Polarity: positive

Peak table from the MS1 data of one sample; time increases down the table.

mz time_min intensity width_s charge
112.955 7.46 1.3e1 6 -
241.884 7.47 2.1e1 4 -
599.172 7.47 1.3e1 5 -
102.092 7.48 2.4e1 9 -
112.015 7.48 5.0e1 40 -
182.985 7.48 2.4e1 3 -
111.519 7.49 1.5e1 6 -
115.966 7.50 3.0e1 10 -
117.935 7.50 1.0e1 5 -
186.954 7.51 4.3e1 8 -
186.960 7.52 4.3e1 6 -
130.012 7.52 1.0e1 2 -
193.122 7.53 1.3e1 5 -
130.965 7.53 4.7e1 4 -
285.065 7.53 2.6e1 7 -
147.117 7.54 5.5e1 5 -
323.078 7.54 4.3e1 5 -
169.977 7.54 1.9e1 7 -
238.065 7.55 3.4e1 5 -
114.971 7.55 1.5e1 8 -
121.099 7.55 1.3e1 4 -
425.181 7.56 9.1e0 5 -
354.233 7.57 4.6e1 4 -
369.202 7.57 2.8e1 4 -
386.172 7.57 2.3e1 3 -
185.983 7.57 1.2e1 5 -
426.168 7.58 2.5e1 4 -
1098.540 7.58 2.0e1 3 -
133.098 7.58 2.9e1 5 -
110.019 7.58 2.3e1 4 -
481.318 7.58 1.8e1 3 -
115.963 7.58 1.7e1 6 -
425.181 7.59 9.1e0 5 -
683.459 7.60 3.4e1 5 -
182.980 7.60 2.6e1 9 -
171.096 7.60 2.0e1 4 -
113.015 7.60 1.1e1 8 -
267.069 7.61 5.2e1 7 -
177.125 7.61 4.7e1 7 -
159.116 7.61 4.2e1 8 -
489.353 7.61 2.3e1 6 -
625.460 7.61 2.2e1 5 -
253.074 7.61 2.2e1 6 -
145.927 7.61 1.2e1 8 -
883.477 7.61 1.1e1 4 -
490.369 7.61 1.0e1 4 -
426.174 7.62 2.8e1 3 -
167.146 7.62 2.3e1 5 -
376.299 7.62 2.3e1 7 -
102.091 7.62 2.3e1 8 -
713.413 7.62 2.3e1 6 -
151.111 7.62 2.2e1 4 -
508.370 7.62 1.7e1 5 -
596.300 7.62 1.6e1 9 -
117.070 7.62 9.1e0 4 -
301.251 7.63 1.6e1 4 -
112.959 7.64 1.5e1 5 -
147.109 7.64 1.5e1 4 -
111.518 7.64 1.3e1 5 -
600.312 7.65 2.1e1 5 -
297.101 7.65 1.4e1 5 -
185.990 7.66 1.9e1 3 -
143.961 7.68 1.7e1 6 -
486.245 7.69 3.2e1 4 -
309.098 7.69 2.7e1 5 -
547.129 7.69 1.0e1 4 -
137.130 7.69 4.1e1 7 -
121.101 7.69 2.4e1 7 -
761.299 7.69 1.2e1 4 -
749.294 7.70 4.5e1 6 -
133.099 7.70 4.4e1 6 -
310.091 7.70 3.5e1 4 -
105.072 7.70 2.8e1 7 -
167.143 7.70 1.7e1 5 -
107.083 7.70 1.2e1 5 -
119.084 7.71 5.1e1 6 -
268.078 7.71 4.5e1 9 -
135.116 7.71 4.5e1 11 -
105.067 7.71 2.4e1 5 -
123.081 7.71 2.0e1 2 -
109.099 7.71 1.0e1 10 -
273.080 7.72 5.3e1 5 -
750.302 7.72 4.6e1 6 -
237.146 7.72 3.6e1 6 -
467.275 7.73 1.0e1 3 -
100.504 7.74 1.2e1 5 -
111.982 7.80 2.7e1 11 -
258.891 7.81 1.6e1 5 -
112.955 7.82 1.6e1 3 -
171.994 7.82 1.6e1 3 -
153.988 7.83 9.8e0 2 -
111.518 7.84 1.8e1 9 -
186.957 7.86 5.8e1 21 -
113.013 7.86 1.4e1 4 -
182.981 7.86 3.5e1 11 -
100.508 7.86 3.0e1 15 -
169.976 7.86 2.0e1 12 -
576.191 7.89 1.5e1 4 1
532.307 7.89 1.4e1 3 -
568.316 7.91 4.3e1 3 -
